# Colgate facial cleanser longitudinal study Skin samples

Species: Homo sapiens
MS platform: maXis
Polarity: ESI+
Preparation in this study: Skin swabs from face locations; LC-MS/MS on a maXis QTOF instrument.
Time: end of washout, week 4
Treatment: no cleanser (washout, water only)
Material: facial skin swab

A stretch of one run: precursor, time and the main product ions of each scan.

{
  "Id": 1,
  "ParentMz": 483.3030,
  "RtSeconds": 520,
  "mz": [99.080, 130.064, 175.138, 179.132, 192.077, 212.077, 219.038, 225.107, 225.135, 233.173, 256.275, 263.188, 297.101, 310.243, 313.132, 325.142, 421.254, 423.271, 455.172, 463.266, 463.384, 480.444, 480.511, 481.217, 481.247, 481.284, 481.691, 483.306],
  "intensity": [10, 10, 9, 13, 8, 5, 16, 10, 11, 10, 9, 8, 12, 5, 6, 5, 10, 7, 5, 7, 9, 7, 4, 6, 8, 7, 5, 100]
}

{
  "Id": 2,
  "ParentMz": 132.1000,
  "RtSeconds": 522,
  "mz": [86.096, 113.055, 121.964, 132.101],
  "intensity": [43, 14, 23, 100]
}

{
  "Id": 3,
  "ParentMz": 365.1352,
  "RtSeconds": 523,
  "mz": [124.086, 163.152, 165.085, 183.104, 264.106, 280.881, 324.146, 325.298, 363.176, 363.266],
  "intensity": [77, 66, 71, 59, 52, 75, 25, 100, 43, 57]
}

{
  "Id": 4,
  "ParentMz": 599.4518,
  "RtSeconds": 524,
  "mz": [81.074, 110.104, 117.094, 137.097, 165.095, 178.127, 232.985, 243.139, 245.221, 246.020, 272.271, 304.236, 312.304, 313.179, 315.115, 320.252, 339.135, 359.221, 370.883, 378.291, 449.266, 471.352, 476.312, 553.400, 580.540, 581.504, 597.411, 599.456],
  "intensity": [9, 6, 7, 11, 8, 6, 7, 12, 7, 9, 6, 9, 9, 10, 8, 10, 7, 6, 9, 7, 7, 7, 8, 7, 8, 15, 7, 100]
}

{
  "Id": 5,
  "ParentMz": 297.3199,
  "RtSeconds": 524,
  "mz": [97.099, 109.066, 111.116, 123.082, 134.073, 176.996, 201.091, 235.136, 237.159, 249.000, 265.005, 266.994, 277.152, 279.211, 295.126, 295.173],
  "intensity": [56, 100, 73, 76, 25, 69, 66, 58, 59, 76, 44, 68, 99, 89, 58, 39]
}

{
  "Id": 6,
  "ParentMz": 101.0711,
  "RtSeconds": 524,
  "mz": [100.116, 101.072],
  "intensity": [17, 100]
}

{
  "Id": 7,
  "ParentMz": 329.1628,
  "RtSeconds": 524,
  "mz": [137.086, 137.161, 167.095, 207.186, 213.128, 251.147, 255.118, 284.160, 291.093, 295.239, 310.346, 313.127, 327.182, 327.252, 327.341, 329.158],
  "intensity": [21, 18, 25, 5, 45, 24, 22, 26, 23, 17, 37, 23, 50, 19, 9, 100]
}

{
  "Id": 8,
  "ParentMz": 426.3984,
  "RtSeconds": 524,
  "mz": [109.094, 124.102, 137.065, 179.124, 183.173, 184.157, 198.191, 217.165, 225.878, 226.222, 227.229, 228.229, 244.233, 245.230, 246.248, 254.257, 272.272, 272.292, 292.059, 295.149, 307.268, 309.180, 337.196, 347.338, 407.405, 408.350, 409.402, 424.351],
  "intensity": [2, 3, 2, 2, 3, 2, 2, 2, 2, 100, 15, 2, 49, 5, 2, 1, 2, 2, 2, 2, 4, 1, 2, 1, 1, 2, 1, 2]
}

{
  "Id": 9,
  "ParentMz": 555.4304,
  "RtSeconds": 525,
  "mz": [95.048, 95.060, 107.036, 135.120, 137.065, 179.105, 193.136, 197.223, 204.140, 207.102, 227.144, 227.199, 245.240, 255.139, 264.151, 283.121, 283.314, 294.235, 295.155, 297.142, 311.171, 330.123, 337.137, 353.242, 355.236, 536.555, 553.330, 553.460],
  "intensity": [45, 44, 41, 48, 70, 53, 41, 44, 43, 44, 45, 47, 54, 44, 56, 43, 49, 65, 81, 83, 45, 51, 42, 92, 52, 51, 52, 100]
}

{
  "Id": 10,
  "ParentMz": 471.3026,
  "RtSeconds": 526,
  "mz": [88.935, 93.067, 161.130, 175.140, 181.094, 211.075, 235.140, 283.273, 297.295, 312.154, 312.976, 383.347, 415.380, 417.348, 430.318, 438.359, 468.398, 469.196, 469.278, 469.380, 469.453],
  "intensity": [27, 55, 65, 60, 100, 61, 50, 35, 29, 63, 54, 61, 23, 49, 28, 55, 89, 44, 39, 82, 83]
}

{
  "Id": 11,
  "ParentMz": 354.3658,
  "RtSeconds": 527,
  "mz": [95.087, 205.194, 210.110, 239.027, 284.300, 295.234, 312.089, 317.203, 329.313, 335.226, 352.355],
  "intensity": [62, 32, 46, 21, 100, 37, 33, 20, 38, 13, 36]
}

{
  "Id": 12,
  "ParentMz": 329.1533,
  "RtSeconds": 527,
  "mz": [101.059, 111.080, 123.040, 173.008, 197.075, 215.174, 223.086, 233.194, 234.151, 269.258, 272.120, 281.896, 283.156, 283.276, 291.193, 327.201, 329.154],
  "intensity": [16, 25, 10, 4, 18, 17, 14, 20, 7, 11, 12, 8, 17, 12, 11, 12, 100]
}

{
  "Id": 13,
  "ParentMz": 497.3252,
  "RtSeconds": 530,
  "mz": [95.085, 101.072, 133.078, 137.048, 155.110, 160.121, 169.026, 193.123, 194.122, 195.093, 197.149, 219.117, 223.078, 243.160, 251.122, 265.091, 277.153, 289.225, 293.115, 307.138, 355.343, 431.336, 440.269, 476.487, 479.017, 481.390, 495.220, 495.245],
  "intensity": [61, 54, 53, 58, 56, 68, 91, 71, 61, 54, 100, 60, 76, 65, 49, 59, 58, 57, 55, 54, 54, 61, 62, 64, 66, 52, 75, 87]
}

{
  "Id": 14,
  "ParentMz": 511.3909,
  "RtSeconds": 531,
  "mz": [99.112, 132.100, 165.084, 195.125, 207.049, 225.058, 227.205, 231.123, 233.175, 249.213, 251.207, 251.227, 257.203, 267.193, 271.129, 321.209, 343.216, 350.182, 351.173, 355.264, 427.818, 437.198, 494.448, 501.673, 509.267, 509.354, 509.502, 511.385],
  "intensity": [17, 10, 12, 17, 16, 11, 10, 14, 16, 13, 11, 16, 11, 10, 12, 16, 11, 15, 11, 12, 12, 13, 15, 10, 31, 10, 11, 100]
}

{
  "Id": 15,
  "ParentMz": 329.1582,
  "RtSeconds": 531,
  "mz": [117.082, 167.111, 171.012, 181.084, 194.088, 207.113, 241.047, 255.253, 277.215, 286.293, 291.257, 307.205, 308.211, 327.158, 327.292, 327.341, 329.155],
  "intensity": [16, 16, 15, 16, 18, 10, 12, 11, 9, 12, 9, 13, 9, 9, 6, 21, 100]
}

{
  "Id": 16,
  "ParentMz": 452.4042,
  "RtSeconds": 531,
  "mz": [81.032, 97.105, 148.092, 149.117, 175.028, 178.086, 198.173, 209.159, 226.209, 227.205, 237.121, 239.105, 241.208, 244.225, 245.214, 247.099, 254.242, 267.101, 272.261, 279.139, 309.312, 382.358, 405.093, 407.332, 413.350, 419.433, 434.217, 452.399],
  "intensity": [2, 2, 3, 3, 2, 3, 3, 2, 100, 11, 3, 4, 2, 47, 6, 3, 8, 2, 4, 3, 2, 2, 3, 4, 2, 3, 3, 12]
}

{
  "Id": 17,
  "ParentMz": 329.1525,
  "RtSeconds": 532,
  "mz": [108.032, 174.972, 183.061, 194.161, 255.103, 257.977, 307.223, 327.168, 327.223, 329.157],
  "intensity": [15, 5, 13, 4, 8, 10, 21, 30, 9, 100]
}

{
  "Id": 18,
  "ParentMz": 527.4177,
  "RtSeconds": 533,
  "mz": [113.131, 117.079, 123.086, 123.121, 155.120, 165.057, 175.146, 186.054, 197.202, 217.055, 254.281, 255.244, 265.298, 283.120, 298.001, 299.184, 330.166, 342.305, 357.233, 370.328, 427.379, 508.425, 509.512, 524.436, 525.112, 525.313, 525.424, 527.424],
  "intensity": [5, 4, 4, 5, 4, 5, 4, 5, 5, 5, 5, 4, 4, 5, 4, 4, 5, 4, 7, 4, 4, 4, 4, 4, 4, 5, 13, 100]
}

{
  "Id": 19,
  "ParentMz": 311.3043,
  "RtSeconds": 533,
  "mz": [95.093, 97.066, 97.099, 99.031, 111.113, 115.074, 121.099, 123.117, 125.130, 137.066, 139.065, 151.071, 153.170, 167.141, 186.165, 193.130, 197.117, 212.934, 231.133, 240.089, 247.231, 253.125, 271.279, 275.176, 291.249, 309.172],
  "intensity": [82, 75, 73, 38, 55, 69, 45, 73, 65, 49, 100, 65, 38, 76, 83, 58, 24, 52, 45, 57, 98, 59, 55, 53, 37, 51]
}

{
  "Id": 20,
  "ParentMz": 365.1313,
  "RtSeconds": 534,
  "mz": [95.084, 137.133, 153.080, 207.096, 207.130, 211.024, 215.145, 221.177, 225.028, 240.137, 267.162, 293.144, 304.188, 307.151, 307.253, 311.236, 349.225, 363.152, 363.186, 363.240, 363.272, 365.129],
  "intensity": [17, 11, 17, 17, 17, 20, 11, 19, 14, 9, 13, 18, 14, 15, 9, 9, 15, 30, 15, 32, 14, 100]
}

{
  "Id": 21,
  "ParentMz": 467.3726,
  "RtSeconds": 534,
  "mz": [150.066, 159.110, 177.150, 195.052, 223.145, 225.052, 225.125, 228.139, 237.252, 238.133, 245.131, 249.193, 264.270, 293.923, 325.193, 339.301, 348.246, 352.141, 377.198, 385.191, 391.355, 411.372, 429.344, 429.379, 431.359, 447.342, 449.219, 465.417],
  "intensity": [81, 62, 56, 61, 89, 44, 72, 62, 57, 92, 43, 73, 87, 47, 68, 84, 67, 54, 84, 62, 52, 63, 52, 100, 62, 87, 65, 70]
}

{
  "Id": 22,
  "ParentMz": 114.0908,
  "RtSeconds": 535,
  "mz": [114.094],
  "intensity": [100]
}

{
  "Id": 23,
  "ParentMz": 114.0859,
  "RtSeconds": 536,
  "mz": [113.055, 114.084],
  "intensity": [15, 100]
}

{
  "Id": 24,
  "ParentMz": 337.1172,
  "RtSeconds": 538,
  "mz": [107.086, 156.149, 235.144, 276.246, 277.175, 279.102, 282.074, 303.164, 321.318, 321.352, 322.284, 322.314, 335.203],
  "intensity": [77, 69, 57, 28, 87, 55, 100, 100, 67, 59, 68, 46, 39]
}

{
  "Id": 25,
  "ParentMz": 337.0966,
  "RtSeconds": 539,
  "mz": [87.028, 123.079, 179.054, 185.061, 197.091, 232.823, 247.200, 272.104, 277.147, 291.276, 321.334, 335.176],
  "intensity": [100, 62, 61, 45, 36, 52, 57, 48, 67, 39, 32, 85]
}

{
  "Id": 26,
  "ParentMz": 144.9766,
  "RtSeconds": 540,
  "mz": [103.952, 103.973, 121.973, 122.962, 122.984, 131.949, 144.977],
  "intensity": [15, 6, 100, 7, 7, 3, 89]
}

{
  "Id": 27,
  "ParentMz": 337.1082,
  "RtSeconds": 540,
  "mz": [83.069, 97.052, 124.094, 125.022, 167.140, 177.125, 177.175, 220.143, 235.152, 241.063, 253.235, 256.270, 261.110, 263.149, 265.165, 277.103, 281.117, 317.209, 321.302, 335.151, 335.227, 337.108],
  "intensity": [19, 16, 16, 17, 16, 18, 21, 14, 15, 7, 10, 8, 20, 9, 12, 11, 17, 13, 15, 11, 13, 100]
}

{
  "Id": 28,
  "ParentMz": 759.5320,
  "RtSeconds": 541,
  "mz": [97.070, 99.064, 117.144, 123.078, 173.190, 175.104, 199.100, 232.191, 281.224, 305.203, 315.318, 335.142, 351.159, 378.299, 403.192, 411.933, 445.076, 452.298, 469.357, 705.360, 733.638, 739.400, 743.522, 756.537, 757.296, 757.406, 757.552, 757.675],
  "intensity": [95, 76, 73, 76, 100, 85, 81, 76, 87, 66, 79, 77, 69, 70, 66, 85, 83, 65, 91, 63, 78, 91, 81, 65, 84, 92, 69, 88]
}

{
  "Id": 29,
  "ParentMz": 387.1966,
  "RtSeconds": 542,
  "mz": [137.088, 138.060, 151.116, 181.092, 193.118, 245.046, 272.102, 298.326, 311.144, 328.189, 341.184, 385.184, 385.260, 385.336, 385.397],
  "intensity": [47, 55, 46, 34, 26, 23, 30, 26, 20, 30, 18, 30, 100, 21, 39]
}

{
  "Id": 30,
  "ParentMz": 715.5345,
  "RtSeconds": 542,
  "mz": [101.095, 117.090, 175.135, 233.169, 246.222, 248.882, 249.145, 259.144, 271.199, 292.220, 327.138, 328.145, 369.190, 371.201, 380.336, 413.372, 441.203, 447.278, 462.264, 483.206, 487.318, 488.297, 531.331, 543.404, 645.441, 694.627, 695.562, 713.481],
  "intensity": [60, 62, 68, 47, 52, 52, 59, 45, 50, 44, 49, 47, 43, 42, 48, 64, 67, 49, 43, 58, 62, 43, 43, 56, 46, 46, 57, 100]
}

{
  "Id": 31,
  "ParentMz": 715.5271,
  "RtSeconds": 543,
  "mz": [87.050, 101.049, 115.064, 123.069, 139.066, 141.152, 145.101, 211.087, 213.092, 256.227, 281.130, 289.147, 291.219, 299.096, 301.261, 357.149, 367.258, 414.408, 447.377, 459.394, 527.423, 669.546, 699.210, 712.535, 712.576, 713.494, 713.571, 715.524],
  "intensity": [5, 5, 4, 5, 4, 4, 4, 3, 6, 7, 4, 4, 4, 4, 3, 4, 3, 4, 3, 4, 5, 4, 3, 6, 4, 8, 4, 100]
}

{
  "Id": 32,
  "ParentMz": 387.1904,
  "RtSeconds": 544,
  "mz": [93.033, 93.067, 107.084, 139.071, 175.082, 189.128, 191.179, 212.168, 221.134, 223.063, 255.113, 283.154, 299.072, 302.069, 319.085, 325.184, 328.109, 344.108, 352.226, 353.192, 385.121, 385.240, 385.328, 385.358, 385.421],
  "intensity": [19, 89, 19, 44, 73, 67, 90, 50, 66, 48, 58, 65, 39, 41, 36, 72, 100, 40, 66, 100, 58, 34, 34, 49, 40]
}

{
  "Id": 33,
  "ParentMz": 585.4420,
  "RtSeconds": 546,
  "mz": [101.084, 103.072, 115.058, 116.042, 117.073, 205.137, 213.209, 217.169, 231.113, 233.134, 248.236, 289.245, 295.162, 297.271, 311.249, 315.227, 327.188, 329.150, 339.257, 339.294, 345.089, 505.500, 519.417, 529.588, 583.348, 583.391, 583.453, 583.505],
  "intensity": [45, 52, 46, 63, 55, 53, 58, 58, 45, 60, 63, 50, 52, 56, 58, 60, 45, 48, 59, 46, 45, 49, 47, 49, 49, 85, 100, 63]
}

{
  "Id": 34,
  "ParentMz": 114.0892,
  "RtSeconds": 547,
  "mz": [113.072, 114.059, 114.090],
  "intensity": [27, 15, 100]
}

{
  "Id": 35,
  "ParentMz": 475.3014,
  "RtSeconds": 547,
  "mz": [95.093, 153.096, 163.119, 165.068, 171.135, 181.107, 250.271, 251.052, 252.054, 267.191, 268.282, 269.150, 307.078, 307.119, 308.118, 363.154, 363.182, 364.187, 385.228, 415.223, 417.157, 419.220, 419.249, 420.231, 433.288, 458.271, 472.339, 473.320],
  "intensity": [9, 10, 8, 9, 12, 8, 14, 97, 11, 10, 9, 10, 14, 100, 10, 23, 30, 11, 7, 10, 8, 28, 53, 19, 8, 8, 9, 11]
}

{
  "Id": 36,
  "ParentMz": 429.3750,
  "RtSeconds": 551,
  "mz": [107.089, 109.060, 109.104, 111.135, 115.076, 126.084, 163.096, 165.088, 173.148, 177.095, 179.124, 191.102, 193.148, 195.185, 197.082, 206.119, 243.170, 247.167, 268.177, 289.227, 305.276, 305.325, 385.398, 411.395, 427.203, 427.326, 427.449, 429.381],
  "intensity": [14, 12, 11, 16, 17, 13, 15, 62, 22, 24, 16, 19, 17, 11, 15, 14, 13, 14, 12, 16, 13, 16, 18, 15, 14, 12, 22, 100]
}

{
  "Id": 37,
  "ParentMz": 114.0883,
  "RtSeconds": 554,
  "mz": [85.344],
  "intensity": [100]
}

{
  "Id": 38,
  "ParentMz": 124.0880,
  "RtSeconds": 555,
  "mz": [95.085],
  "intensity": [100]
}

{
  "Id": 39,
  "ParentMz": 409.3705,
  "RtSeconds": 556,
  "mz": [95.076, 97.096, 109.078, 109.108, 133.095, 137.055, 137.136, 138.165, 145.098, 159.106, 163.140, 173.117, 175.150, 177.161, 189.160, 191.185, 203.178, 205.192, 213.189, 217.173, 219.202, 245.222, 257.234, 258.215, 271.281, 311.280, 327.305, 353.331],
  "intensity": [64, 52, 72, 82, 61, 50, 86, 73, 70, 67, 83, 59, 100, 70, 63, 83, 88, 51, 52, 54, 83, 70, 53, 62, 81, 76, 62, 52]
}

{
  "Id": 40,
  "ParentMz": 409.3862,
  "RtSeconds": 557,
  "mz": [81.072, 95.078, 109.046, 109.096, 119.106, 120.088, 124.082, 133.096, 137.127, 163.148, 175.133, 177.157, 178.165, 178.184, 187.134, 189.156, 203.122, 203.171, 217.188, 229.184, 257.210, 271.224, 271.255, 271.312, 273.242, 285.246, 299.318, 327.287],
  "intensity": [90, 97, 58, 99, 62, 51, 66, 88, 79, 82, 100, 75, 51, 82, 49, 73, 52, 54, 61, 71, 62, 99, 81, 62, 51, 58, 55, 82]
}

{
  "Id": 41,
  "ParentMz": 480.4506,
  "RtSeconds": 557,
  "mz": [87.049, 99.037, 101.102, 124.077, 155.154, 181.072, 203.152, 221.129, 226.206, 227.205, 227.228, 228.202, 230.005, 243.752, 244.216, 245.105, 245.260, 254.242, 255.264, 256.202, 272.319, 280.292, 282.269, 313.228, 359.313, 423.187, 433.871, 461.413],
  "intensity": [11, 10, 9, 5, 7, 7, 9, 7, 100, 28, 26, 8, 5, 5, 63, 4, 11, 7, 5, 6, 6, 7, 9, 7, 5, 6, 7, 6]
}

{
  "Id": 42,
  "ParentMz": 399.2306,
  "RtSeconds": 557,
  "mz": [101.037, 103.079, 111.076, 114.091, 119.072, 133.070, 163.092, 177.126, 199.056, 209.105, 213.208, 225.095, 227.018, 235.175, 251.180, 271.159, 277.168, 281.154, 299.109, 299.140, 300.121, 332.347, 347.354],
  "intensity": [21, 18, 27, 37, 20, 27, 20, 22, 19, 22, 19, 8, 16, 23, 19, 29, 14, 19, 56, 100, 18, 24, 17]
}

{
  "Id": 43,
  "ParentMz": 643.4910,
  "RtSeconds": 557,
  "mz": [98.995, 99.045, 109.052, 115.113, 117.084, 131.082, 151.074, 156.981, 173.152, 175.123, 177.106, 179.122, 233.146, 233.170, 273.210, 279.247, 291.186, 383.198, 452.234, 532.363, 545.426, 560.483, 623.259, 640.579, 641.472, 641.530, 641.583, 643.490],
  "intensity": [17, 23, 16, 49, 38, 23, 20, 31, 21, 18, 27, 14, 29, 13, 20, 18, 21, 16, 14, 14, 23, 16, 19, 21, 69, 100, 20, 93]
}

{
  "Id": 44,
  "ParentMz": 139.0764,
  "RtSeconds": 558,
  "mz": [93.072, 121.091, 139.077],
  "intensity": [18, 15, 100]
}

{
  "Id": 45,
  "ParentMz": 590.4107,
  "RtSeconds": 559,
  "mz": [109.110, 117.096, 123.130, 129.080, 137.140, 201.150, 201.190, 219.257, 251.148, 279.046, 279.103, 279.213, 280.108, 281.261, 282.258, 312.292, 335.142, 419.066, 419.188, 419.242, 420.266, 475.224, 475.305, 475.331, 475.444, 531.288, 531.357, 532.396],
  "intensity": [18, 17, 21, 23, 19, 19, 17, 20, 20, 30, 69, 20, 25, 35, 20, 17, 26, 17, 18, 100, 30, 21, 60, 51, 18, 26, 56, 22]
}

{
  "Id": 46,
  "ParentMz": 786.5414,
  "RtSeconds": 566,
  "mz": [123.091, 124.089, 125.089, 125.109, 227.172, 293.199, 333.174, 439.154, 439.244, 495.187, 495.277, 495.464, 496.226, 551.266, 551.357, 607.421, 608.292, 608.450, 663.330, 663.380, 663.460, 663.572, 664.388, 664.437, 664.483, 664.588, 783.546, 784.643],
  "intensity": [21, 100, 8, 9, 8, 8, 10, 15, 10, 17, 23, 9, 13, 10, 19, 12, 8, 10, 9, 9, 23, 11, 16, 12, 18, 9, 12, 11]
}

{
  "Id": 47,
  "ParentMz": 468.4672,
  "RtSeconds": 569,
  "mz": [124.087, 157.076, 177.097, 211.220, 212.193, 226.224, 227.231, 238.732, 244.193, 244.248, 245.219, 268.205, 269.254, 272.268, 272.324, 272.937, 279.147, 285.293, 290.265, 365.847, 411.232, 431.244, 451.337, 466.271],
  "intensity": [6, 7, 11, 5, 7, 100, 20, 5, 7, 38, 8, 13, 8, 14, 8, 6, 11, 8, 4, 8, 14, 6, 3, 3]
}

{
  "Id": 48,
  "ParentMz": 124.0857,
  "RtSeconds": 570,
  "mz": [83.020, 83.059, 124.089],
  "intensity": [1, 1, 100]
}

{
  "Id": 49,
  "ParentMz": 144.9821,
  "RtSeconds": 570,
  "mz": [103.994, 121.960, 131.927, 144.985],
  "intensity": [15, 100, 8, 68]
}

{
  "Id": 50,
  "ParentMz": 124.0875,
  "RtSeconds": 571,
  "mz": [123.065, 123.086, 123.121, 123.950, 123.983, 124.089, 124.122, 124.144],
  "intensity": [1, 2, 1, 6, 1, 100, 20, 19]
}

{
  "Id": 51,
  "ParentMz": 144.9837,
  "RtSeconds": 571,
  "mz": [103.928, 103.939, 103.963, 103.978, 121.926, 121.947, 121.970, 121.995, 122.991, 131.973],
  "intensity": [13, 18, 8, 20, 18, 52, 100, 41, 14, 14]
}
